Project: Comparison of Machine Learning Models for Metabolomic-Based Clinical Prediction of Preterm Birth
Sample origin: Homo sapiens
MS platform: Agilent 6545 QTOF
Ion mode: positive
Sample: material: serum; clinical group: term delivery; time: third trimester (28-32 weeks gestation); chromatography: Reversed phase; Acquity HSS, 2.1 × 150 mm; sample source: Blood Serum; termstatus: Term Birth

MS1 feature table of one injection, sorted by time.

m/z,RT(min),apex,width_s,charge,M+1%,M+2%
279.120,5.28,1.5e3,6,-,-,-
386.240,5.28,9.5e2,5,-,-,-
297.130,5.29,1.2e3,5,-,-,-
295.151,5.30,2.5e3,11,-,-,-
206.115,5.30,1.2e3,3,-,-,-
186.149,5.30,6.7e2,7,-,-,-
231.158,5.30,3.2e3,3,1,11,-
208.131,5.30,2.2e3,5,-,-,-
144.062,5.30,5.7e2,4,-,-,-
343.172,5.31,2.8e3,6,1,14,-
253.104,5.31,1.5e3,7,-,-,-
497.308,5.31,7.7e2,6,-,-,-
288.126,5.33,6.1e2,3,-,-,-
327.177,5.34,6.3e2,9,-,-,-
450.242,5.35,7.0e2,4,-,-,-
223.094,5.35,2.2e3,4,-,-,-
231.023,5.35,1.6e3,3,-,-,-
267.157,5.35,1.2e3,4,-,-,-
321.130,5.35,9.5e2,7,-,-,-
197.079,5.35,8.9e2,3,-,-,-
449.234,5.35,8.5e2,7,-,-,-
221.115,5.36,2.9e3,5,-,-,-
325.125,5.36,1.5e3,3,-,-,-
293.136,5.37,1.1e3,9,-,-,-
266.047,5.37,6.0e2,9,-,-,-
719.444,5.37,5.7e2,5,-,-,-
153.091,5.39,1.7e3,11,-,-,-
163.073,5.39,7.1e2,3,-,-,-
215.065,5.40,3.1e3,9,1,9,-
209.049,5.40,1.3e3,10,-,-,-
167.038,5.40,5.6e2,10,-,-,-
218.211,5.40,3.7e3,3,1,13,-
125.541,5.40,1.5e3,12,-,-,-
207.099,5.41,1.9e3,4,-,-,-
272.185,5.41,1.2e3,3,-,-,-
223.130,5.41,4.2e3,3,1,12,-
197.117,5.41,1.2e3,4,-,-,-
638.724,5.43,2.7e3,3,2,59,-
619.750,5.43,2.6e3,4,2,77,-
630.741,5.43,1.5e3,3,2,55,-
213.121,5.43,1.0e3,3,-,-,-
646.709,5.43,6.8e2,3,-,-,-
331.172,5.43,5.2e2,14,-,-,-
183.101,5.44,8.1e2,4,-,-,-
493.260,5.44,5.9e2,9,-,-,-
247.086,5.44,1.2e3,3,-,-,-
286.200,5.44,6.7e2,4,-,-,-
523.307,5.45,2.5e3,6,1,23,-
145.017,5.45,5.2e2,3,-,-,-
101.043,5.46,1.1e3,4,-,-,-
107.070,5.46,1.0e3,3,-,-,-
265.069,5.46,1.2e3,4,-,-,-
373.182,5.46,1.1e3,3,-,-,-
243.087,5.47,2.3e3,3,-,-,-
425.300,5.47,1.7e3,3,1,28,-
221.079,5.47,1.5e3,5,-,-,-
283.115,5.47,9.9e2,5,-,-,-
241.104,5.48,1.7e3,3,-,-,-
223.170,5.48,1.7e3,3,-,-,-
241.204,5.48,9.6e2,4,2,38,-
608.376,5.48,6.4e2,4,-,-,-
213.050,5.48,6.1e2,3,-,-,-
287.147,5.49,3.3e3,3,1,14,-
123.081,5.49,1.7e3,4,-,-,-
182.190,5.49,1.0e3,4,-,-,-
299.182,5.49,7.8e2,7,-,-,-
386.240,5.49,5.9e2,3,-,-,-
109.064,5.49,5.6e2,6,-,-,-
343.172,5.50,1.7e3,4,1,19,-
227.059,5.51,1.8e3,4,-,-,-
125.096,5.51,1.2e3,11,-,-,-
139.007,5.51,8.1e2,4,-,-,-
211.094,5.51,4.1e3,2,1,9,-
134.547,5.51,2.6e3,4,-,-,-
233.076,5.51,1.8e3,4,-,-,-
208.086,5.51,1.0e3,2,-,-,-
180.033,5.51,6.1e2,3,-,-,-
197.079,5.51,5.7e2,6,-,-,-
253.141,5.52,3.1e3,4,1,11,-
171.101,5.52,1.5e3,12,-,-,-
284.057,5.52,9.5e2,4,-,-,-
268.085,5.52,7.9e2,3,-,-,-
415.163,5.52,6.3e2,3,-,-,-
214.144,5.52,8.6e2,3,-,-,-
227.126,5.53,1.7e3,5,-,-,-
406.248,5.53,1.5e3,8,1,19,-
497.309,5.53,6.6e2,5,-,-,-
567.334,5.53,1.6e3,7,1,26,-
215.127,5.54,8.8e2,4,-,-,-
375.198,5.56,9.3e2,8,-,-,-
154.123,5.56,6.8e2,4,-,-,-
329.156,5.56,5.3e2,14,-,-,-
225.146,5.57,7.8e2,5,-,-,-
160.991,5.58,1.7e3,3,-,-,-
241.104,5.58,1.6e3,5,-,-,-
235.154,5.58,2.1e3,7,-,-,-
101.060,5.58,1.7e3,6,-,-,-
217.990,5.58,1.0e3,3,-,-,-
208.035,5.58,8.1e2,3,-,-,-
239.126,5.59,1.3e3,6,-,-,-
